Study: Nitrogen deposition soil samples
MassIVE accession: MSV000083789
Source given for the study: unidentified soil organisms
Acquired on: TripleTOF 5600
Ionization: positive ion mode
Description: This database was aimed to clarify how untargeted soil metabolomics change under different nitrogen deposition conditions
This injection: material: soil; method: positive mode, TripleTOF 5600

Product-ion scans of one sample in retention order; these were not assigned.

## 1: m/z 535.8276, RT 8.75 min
(123.1140 3)
(135.1157 3)
(147.0613 9)
(247.2406 4)
(256.2656 100)
(257.2542 14)
(265.2553 19)
(280.2677 38)
(281.0543 98)
(282.2798 62)
(341.0127 11)
(503.0990 19)

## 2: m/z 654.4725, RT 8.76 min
(107.0494 13)
(133.0644 36)
(135.0829 7)
(145.0637 12)
(147.0825 20)
(149.1313 11)
(163.0753 25)
(181.0890 23)
(187.0820 12)
(189.0924 11)
(247.2457 30)
(249.1487 8)
(280.2584 10)
(282.2801 100)
(295.1381 7)
(313.1449 13)
(331.1552 12)
(331.1629 10)
(355.3040 7)
(373.1901 32)
(373.3058 7)
(654.4796 59)

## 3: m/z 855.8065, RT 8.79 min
(293.2632 7)
(395.3857 6)
(433.8979 43)
(434.3972 13)
(442.8968 5)
(443.4028 5)
(574.5380 100)
(575.0326 69)

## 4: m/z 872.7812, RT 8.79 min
(282.2795 53)
(283.2802 8)
(302.2663 8)
(309.2418 29)
(309.7362 22)
(338.2020 28)
(339.2079 81)
(433.9009 19)
(434.4020 12)
(442.9000 20)
(450.3725 33)
(450.8710 100)
(451.3738 32)
(574.5336 39)
(575.0537 18)
(591.0055 18)
(591.4575 9)
(591.5064 99)
(592.0091 72)
(619.4626 35)
(620.4473 19)
(732.1408 11)

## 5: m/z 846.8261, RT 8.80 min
(247.2436 9)
(248.2439 6)
(265.2546 11)
(266.2426 3)
(266.2601 8)
(282.2805 100)
(283.2839 99)
(284.2862 24)
(563.5520 12)
(564.5303 3)
(564.5585 34)
(565.5606 21)

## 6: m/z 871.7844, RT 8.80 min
(304.2672 100)
(309.2432 49)
(309.7378 12)
(449.3791 9)
(449.8659 28)
(449.8833 99)
(450.3790 18)
(450.4120 6)
(572.4283 17)
(590.0167 19)
(590.4343 37)
(590.5123 61)
(590.5441 7)
(591.0135 31)

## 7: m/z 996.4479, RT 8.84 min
(433.8952 22)
(434.3995 15)
(442.9095 4)
(574.5363 100)
(575.0298 40)
(715.6467 4)
(961.6709 5)
(979.7101 23)

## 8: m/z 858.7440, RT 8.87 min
(97.1018 5)
(111.1173 4)
(361.3813 13)
(379.3944 73)
(397.4036 19)
(415.4143 100)
(577.4626 30)

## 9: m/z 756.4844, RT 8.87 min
(97.1031 5)
(111.1187 6)
(121.0696 3)
(135.1155 9)
(145.0655 6)
(163.0755 9)
(177.0571 4)
(247.2420 9)
(265.2559 12)
(282.2791 100)
(313.2469 3)
(439.3568 6)
(457.1888 8)
(457.3316 10)
(457.3769 10)
(479.3720 4)
(605.5136 7)
(703.5059 10)
(721.5689 10)
(738.6282 10)
(756.4753 18)

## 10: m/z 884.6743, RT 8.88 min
(149.1299 4)
(191.1813 10)
(205.1963 13)
(282.2828 7)
(393.3512 7)
(415.4146 9)
(439.3546 100)

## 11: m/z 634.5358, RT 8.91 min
(107.0866 3)
(153.1282 4)
(282.2710 7)
(291.2622 5)
(304.2576 37)
(335.2996 5)
(353.1425 7)
(353.2647 100)
(411.3095 10)

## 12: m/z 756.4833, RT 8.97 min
(163.0775 15)
(191.1848 7)
(199.1543 7)
(201.1585 7)
(247.2446 15)
(265.2493 17)
(282.2801 100)
(307.1333 17)
(351.3036 9)
(362.1932 11)
(384.3219 56)
(384.3505 7)
(401.3492 18)
(439.3086 18)
(439.3640 8)
(451.3208 10)
(457.2021 31)
(457.3665 20)
(475.3223 12)
(475.3709 13)
(703.6354 13)
(721.5635 6)

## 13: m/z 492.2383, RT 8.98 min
(91.0568 8)
(105.0721 19)
(107.0483 30)
(121.0640 12)
(133.0654 26)
(145.0667 36)
(147.0799 9)
(159.0780 8)
(163.0748 43)
(171.0850 10)
(189.0895 14)
(207.1042 7)
(219.0874 13)
(237.0875 8)
(265.1399 7)
(325.1471 11)
(419.2440 7)
(439.3112 16)
(439.3506 7)
(457.3243 23)
(475.3339 9)
(492.2329 100)

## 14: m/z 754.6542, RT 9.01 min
(265.2487 3)
(282.2835 17)
(381.3319 3)
(381.3448 8)
(437.3621 43)
(455.3767 100)
(701.4855 5)
(719.5825 11)
(737.5688 4)

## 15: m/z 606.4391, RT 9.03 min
(113.0961 4)
(135.1143 13)
(147.1166 4)
(163.1492 3)
(299.1944 8)
(409.3462 37)
(427.3338 21)
(427.3586 100)
(606.4473 18)

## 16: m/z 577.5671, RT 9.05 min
(83.0869 3)
(95.0860 3)
(97.1009 5)
(135.1163 4)
(247.2454 3)
(265.2546 7)
(270.2798 35)
(273.2644 4)
(279.2772 7)
(282.2790 39)
(291.2697 11)
(296.2948 23)
(308.2966 9)
(397.3483 100)
(415.3542 10)

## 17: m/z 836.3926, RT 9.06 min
(153.0938 2)
(193.1242 4)
(247.1702 2)
(287.2007 2)
(291.0192 2)
(293.0159 5)
(335.2207 3)
(447.1118 8)
(497.3326 3)
(515.3363 4)
(557.2115 4)
(558.2111 6)
(559.2036 50)
(565.3674 2)
(751.3088 4)
(769.3284 34)
(787.3394 66)
(801.5455 2)
(836.3950 100)

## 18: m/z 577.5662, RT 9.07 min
(81.0706 4)
(97.1010 4)
(135.1152 4)
(163.1484 4)
(247.2478 6)
(265.2533 6)
(270.2778 13)
(279.2688 6)
(282.2810 54)
(296.2942 26)
(308.2928 6)
(397.3466 100)
(415.3575 8)

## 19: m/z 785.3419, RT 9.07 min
(125.0978 5)
(153.0925 4)
(167.1063 5)
(193.1239 9)
(202.9618 9)
(211.1272 7)
(291.0187 16)
(291.1868 6)
(337.2437 5)
(384.3266 17)
(445.1134 25)
(507.1543 8)
(515.3402 8)
(543.1912 4)
(547.3535 7)
(557.2002 100)
(714.5193 5)
(723.3301 8)
(749.3206 5)
(767.3229 40)
(767.3667 9)
(785.3436 52)

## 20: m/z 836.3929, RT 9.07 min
(153.0914 2)
(193.1230 4)
(204.9653 2)
(287.2019 2)
(293.0170 6)
(305.2140 3)
(319.2267 2)
(335.2226 4)
(447.1199 8)
(515.3407 3)
(558.2164 4)
(559.2033 58)
(565.3767 4)
(725.3434 3)
(751.2999 5)
(769.3304 41)
(787.3411 70)
(836.3945 100)

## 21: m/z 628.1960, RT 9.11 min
(73.0480 11)
(147.0675 3)
(207.0334 10)
(221.0869 3)
(223.0630 28)
(267.0000 30)
(281.0504 31)
(297.0821 7)
(341.0182 20)
(355.0705 100)
(371.1007 68)
(429.0866 15)
(445.1165 14)

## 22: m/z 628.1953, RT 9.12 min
(73.0479 9)
(207.0313 13)
(223.0627 31)
(267.0001 39)
(281.0504 28)
(297.0839 9)
(341.0186 21)
(355.0697 100)
(371.1012 65)
(429.0884 18)
(445.1138 17)

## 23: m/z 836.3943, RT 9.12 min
(185.1199 3)
(193.1220 3)
(204.9664 2)
(247.1710 2)
(267.0030 2)
(293.0159 6)
(319.2230 2)
(335.2243 5)
(447.1111 7)
(471.3474 3)
(497.3283 3)
(515.3417 4)
(547.3721 4)
(557.1957 2)
(558.2172 5)
(559.2013 50)
(565.3676 2)
(751.3261 5)
(769.3266 33)
(783.5967 3)
(787.3433 52)
(836.3911 100)

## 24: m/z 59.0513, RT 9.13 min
(40.9282 3)
(42.0130 4)
(42.0261 4)
(43.0213 100)
(59.0514 17)

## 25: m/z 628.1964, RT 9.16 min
(73.0470 11)
(149.0481 3)
(169.0872 3)
(170.1265 3)
(207.0323 16)
(223.0645 24)
(266.9991 36)
(281.0483 47)
(297.0828 13)
(341.0136 10)
(341.0333 13)
(355.0670 100)
(371.0977 68)
(423.3655 10)
(429.0910 17)
(445.1139 22)
(593.1498 12)
(593.4409 10)
(593.4836 8)

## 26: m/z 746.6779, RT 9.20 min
(355.2984 4)
(384.3263 37)
(401.3524 32)
(665.5974 100)
(666.5956 5)
(683.6082 21)
(701.6143 47)
(723.5961 40)
(746.6719 6)

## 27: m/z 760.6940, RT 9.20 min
(384.3282 37)
(401.3523 33)
(665.5966 100)
(683.6042 17)
(701.6182 53)
(702.6147 3)
(760.6876 7)

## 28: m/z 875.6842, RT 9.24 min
(195.0351 7)
(356.3037 6)
(357.3130 4)
(364.3555 4)
(381.3849 9)
(384.3189 6)
(384.3475 3)
(385.3259 15)
(386.3311 13)
(645.6284 57)
(663.6343 15)
(663.6788 6)
(667.5839 6)
(667.6141 10)
(681.6460 62)
(703.6336 100)
(875.6906 11)

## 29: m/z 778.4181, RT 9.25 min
(80.0514 27)
(95.0871 9)
(111.0402 9)
(119.0869 54)
(329.1329 14)
(339.2946 10)
(355.0711 14)
(431.2325 12)
(479.2986 10)
(493.3470 14)
(515.2880 10)
(563.2648 29)
(565.3044 32)
(679.5692 12)
(683.5700 12)
(699.3723 100)
(707.5062 12)
(729.4261 12)
(743.5349 30)
(760.5303 14)
(761.5392 12)
(761.6265 15)

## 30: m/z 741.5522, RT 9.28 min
(284.2944 13)
(285.2925 8)
(310.3069 6)
(311.3094 8)
(365.3652 4)
(381.3873 24)
(382.3899 19)
(421.3463 7)
(439.3764 13)
(440.3770 31)
(645.6304 5)
(645.6429 5)
(646.6279 98)
(664.6316 45)
(681.6400 6)
(682.6497 100)
(687.5308 5)
(688.4644 6)
(688.5867 8)
(706.4938 7)
(706.5195 5)
(723.5215 8)
